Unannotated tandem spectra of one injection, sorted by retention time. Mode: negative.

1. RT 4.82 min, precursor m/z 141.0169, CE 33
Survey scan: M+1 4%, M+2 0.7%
59.014 / 100
141.017 / 10

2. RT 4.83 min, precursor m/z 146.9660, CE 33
61.988 / 100
146.966 / 12

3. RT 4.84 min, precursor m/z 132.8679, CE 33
132.868 / 100
132.901 / 2
133.016 / 1
133.027 / 4
133.040 / 4
133.051 / 1

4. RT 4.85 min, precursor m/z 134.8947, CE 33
66.010 / 18
92.025 / 2
93.021 / 9
99.926 / 3
108.032 / 11
134.894 / 100

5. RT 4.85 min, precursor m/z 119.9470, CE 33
61.988 / 100
66.010 / 11
93.021 / 82
119.947 / 24

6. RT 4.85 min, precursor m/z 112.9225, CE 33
68.996 / 100
112.923 / 15

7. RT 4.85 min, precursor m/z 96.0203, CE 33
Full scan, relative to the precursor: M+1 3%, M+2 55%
53.711 / 1
54.224 / 1
58.690 / 1
70.520 / 1
96.020 / 100

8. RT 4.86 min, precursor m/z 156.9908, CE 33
59.014 / 100
112.922 / 93
112.955 / 2
114.934 / 4
156.991 / 3

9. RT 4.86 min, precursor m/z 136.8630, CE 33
93.035 / 6
94.981 / 4
123.160 / 2
136.863 / 100

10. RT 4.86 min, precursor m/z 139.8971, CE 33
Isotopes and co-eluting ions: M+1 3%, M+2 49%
59.014 / 47
63.855 / 2
107.209 / 2
139.897 / 100

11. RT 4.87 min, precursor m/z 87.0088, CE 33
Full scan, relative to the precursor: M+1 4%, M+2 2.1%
51.147 / 3
57.184 / 2
59.014 / 4
60.280 / 3
64.671 / 3
73.935 / 3
87.009 / 100

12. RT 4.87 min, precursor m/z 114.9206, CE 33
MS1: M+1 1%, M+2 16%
59.014 / 9
68.996 / 7
71.050 / 13
82.962 / 4
99.926 / 5
114.920 / 100

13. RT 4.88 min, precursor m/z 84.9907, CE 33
57.993 / 13
84.991 / 100

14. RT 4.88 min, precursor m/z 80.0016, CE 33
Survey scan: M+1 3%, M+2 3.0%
60.069 / 2
62.021 / 2
68.018 / 2
80.002 / 100

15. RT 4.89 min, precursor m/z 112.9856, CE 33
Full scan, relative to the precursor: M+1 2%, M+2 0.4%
68.996 / 100
112.986 / 31

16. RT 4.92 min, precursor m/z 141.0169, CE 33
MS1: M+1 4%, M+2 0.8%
59.014 / 100
141.017 / 9

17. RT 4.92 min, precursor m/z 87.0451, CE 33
59.014 / 4
87.045 / 100

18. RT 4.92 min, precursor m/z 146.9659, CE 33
61.988 / 100
146.966 / 13

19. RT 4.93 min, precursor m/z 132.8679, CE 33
65.014 / 1
81.957 / 1
96.978 / 1
132.868 / 100

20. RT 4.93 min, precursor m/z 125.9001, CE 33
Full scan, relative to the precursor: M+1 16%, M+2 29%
59.014 / 3
64.028 / 2
69.878 / 3
125.900 / 100

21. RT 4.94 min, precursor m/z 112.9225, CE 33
68.996 / 100
112.923 / 11

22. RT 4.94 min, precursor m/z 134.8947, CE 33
55.073 / 2
66.010 / 35
83.074 / 2
92.026 / 4
92.917 / 2
93.021 / 20
99.926 / 3
101.065 / 2
108.031 / 22
134.894 / 100

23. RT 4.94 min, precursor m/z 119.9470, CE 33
61.988 / 100
66.010 / 13
93.021 / 100
119.947 / 22

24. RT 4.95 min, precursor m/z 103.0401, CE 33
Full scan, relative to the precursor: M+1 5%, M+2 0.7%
59.014 / 100
103.040 / 51

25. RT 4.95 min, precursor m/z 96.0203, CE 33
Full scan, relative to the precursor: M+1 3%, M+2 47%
78.787 / 1
89.813 / 1
96.020 / 100

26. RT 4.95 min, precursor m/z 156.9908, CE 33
59.014 / 100
112.922 / 60
114.934 / 3
156.991 / 2

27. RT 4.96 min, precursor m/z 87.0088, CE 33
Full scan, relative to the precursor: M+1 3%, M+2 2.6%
53.121 / 3
54.120 / 3
54.726 / 3
56.237 / 3
59.014 / 5
73.435 / 3
87.009 / 100

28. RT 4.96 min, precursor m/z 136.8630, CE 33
66.010 / 2
76.970 / 2
93.035 / 6
94.981 / 6
136.863 / 100

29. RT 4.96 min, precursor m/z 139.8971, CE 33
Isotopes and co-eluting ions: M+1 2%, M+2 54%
59.014 / 74
60.680 / 3
62.473 / 3
72.431 / 3
89.546 / 3
116.480 / 3
139.897 / 100

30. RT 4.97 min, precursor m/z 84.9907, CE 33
57.993 / 16
71.924 / 3
84.991 / 100

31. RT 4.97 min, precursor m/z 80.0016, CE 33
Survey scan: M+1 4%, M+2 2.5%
51.424 / 11
56.547 / 12
66.881 / 10
77.974 / 12
80.002 / 100

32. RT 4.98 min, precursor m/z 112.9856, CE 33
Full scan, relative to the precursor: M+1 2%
68.996 / 100
112.986 / 31

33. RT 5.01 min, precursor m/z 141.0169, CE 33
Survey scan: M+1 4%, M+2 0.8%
59.014 / 100
141.017 / 10

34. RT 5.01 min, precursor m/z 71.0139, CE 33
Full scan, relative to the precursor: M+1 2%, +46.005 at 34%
59.679 / 4
71.014 / 100

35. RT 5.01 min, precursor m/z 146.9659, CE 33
61.988 / 100
89.024 / 5
146.966 / 12

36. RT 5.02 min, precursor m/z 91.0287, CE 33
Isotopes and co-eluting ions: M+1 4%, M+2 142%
64.007 / 1
71.014 / 1
89.013 / 1
91.029 / 100

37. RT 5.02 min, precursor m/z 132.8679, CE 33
82.946 / 1
115.021 / 3
132.868 / 100

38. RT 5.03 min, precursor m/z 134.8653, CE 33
60.023 / 1
66.010 / 17
85.899 / 1
92.025 / 2
93.021 / 8
108.032 / 11
115.021 / 21
134.865 / 100

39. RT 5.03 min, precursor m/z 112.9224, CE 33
68.996 / 100
112.922 / 11

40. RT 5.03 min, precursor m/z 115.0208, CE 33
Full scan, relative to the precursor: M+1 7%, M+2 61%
59.014 / 5
68.996 / 2
71.014 / 2
71.050 / 7
115.021 / 100

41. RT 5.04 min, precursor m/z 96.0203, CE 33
95.069 / 1
96.020 / 100

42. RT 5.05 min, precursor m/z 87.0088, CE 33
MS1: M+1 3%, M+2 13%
65.764 / 2
68.723 / 2
84.351 / 2
84.735 / 2
87.009 / 100

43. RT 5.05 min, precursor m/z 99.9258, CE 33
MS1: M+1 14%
56.831 / 1
71.140 / 1
72.993 / 3
79.365 / 1
99.926 / 100

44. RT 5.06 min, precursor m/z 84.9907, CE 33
57.993 / 19
84.991 / 100

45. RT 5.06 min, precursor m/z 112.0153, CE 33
68.996 / 71
95.898 / 4
112.015 / 100

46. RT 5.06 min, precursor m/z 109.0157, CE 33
66.010 / 9
109.016 / 100

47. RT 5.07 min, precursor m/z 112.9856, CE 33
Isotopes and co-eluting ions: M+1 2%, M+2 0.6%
68.996 / 100
112.986 / 30

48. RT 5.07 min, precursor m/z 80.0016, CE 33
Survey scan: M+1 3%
80.002 / 100

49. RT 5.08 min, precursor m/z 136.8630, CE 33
66.010 / 2
93.035 / 9
94.980 / 7
136.863 / 100

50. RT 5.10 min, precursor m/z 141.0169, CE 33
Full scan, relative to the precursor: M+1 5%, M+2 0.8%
59.014 / 100
141.017 / 10

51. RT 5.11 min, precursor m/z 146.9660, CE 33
61.988 / 100
146.966 / 12

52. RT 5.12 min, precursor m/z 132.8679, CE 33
65.014 / 1
84.087 / 1
100.035 / 1
132.868 / 100

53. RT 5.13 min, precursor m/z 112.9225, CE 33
68.996 / 100
112.923 / 9

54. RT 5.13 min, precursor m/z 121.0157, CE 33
61.988 / 5
70.951 / 2
78.966 / 3
93.021 / 5
121.016 / 100

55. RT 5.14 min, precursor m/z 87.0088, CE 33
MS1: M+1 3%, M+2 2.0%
57.056 / 2
59.014 / 3
87.009 / 100

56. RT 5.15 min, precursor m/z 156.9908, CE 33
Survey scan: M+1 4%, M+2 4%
59.014 / 100
112.923 / 16
156.991 / 3

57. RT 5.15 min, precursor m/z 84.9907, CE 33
57.993 / 12
84.991 / 100

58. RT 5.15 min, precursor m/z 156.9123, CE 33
59.014 / 100
112.923 / 16
156.912 / 4

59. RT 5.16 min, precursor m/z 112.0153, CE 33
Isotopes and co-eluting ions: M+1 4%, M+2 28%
68.996 / 69
106.921 / 3
112.015 / 100

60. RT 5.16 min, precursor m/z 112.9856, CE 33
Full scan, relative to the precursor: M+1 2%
68.996 / 100
112.986 / 31

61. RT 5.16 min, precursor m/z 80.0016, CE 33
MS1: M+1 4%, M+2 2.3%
65.932 / 2
80.002 / 100

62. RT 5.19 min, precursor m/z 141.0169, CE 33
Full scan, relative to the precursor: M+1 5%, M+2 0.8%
59.014 / 100
141.017 / 10

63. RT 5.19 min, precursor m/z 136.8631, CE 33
76.970 / 3
87.021 / 3
93.035 / 11
94.980 / 8
136.863 / 100

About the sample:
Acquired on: Thermo Orbitrap Exploris 120
Run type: pooled QC
Sample: chromatography: HILIC; ACQUITY UPLC BEH Amide (150 x 2.1 mm, 1.7 μm); material: Colon
Project: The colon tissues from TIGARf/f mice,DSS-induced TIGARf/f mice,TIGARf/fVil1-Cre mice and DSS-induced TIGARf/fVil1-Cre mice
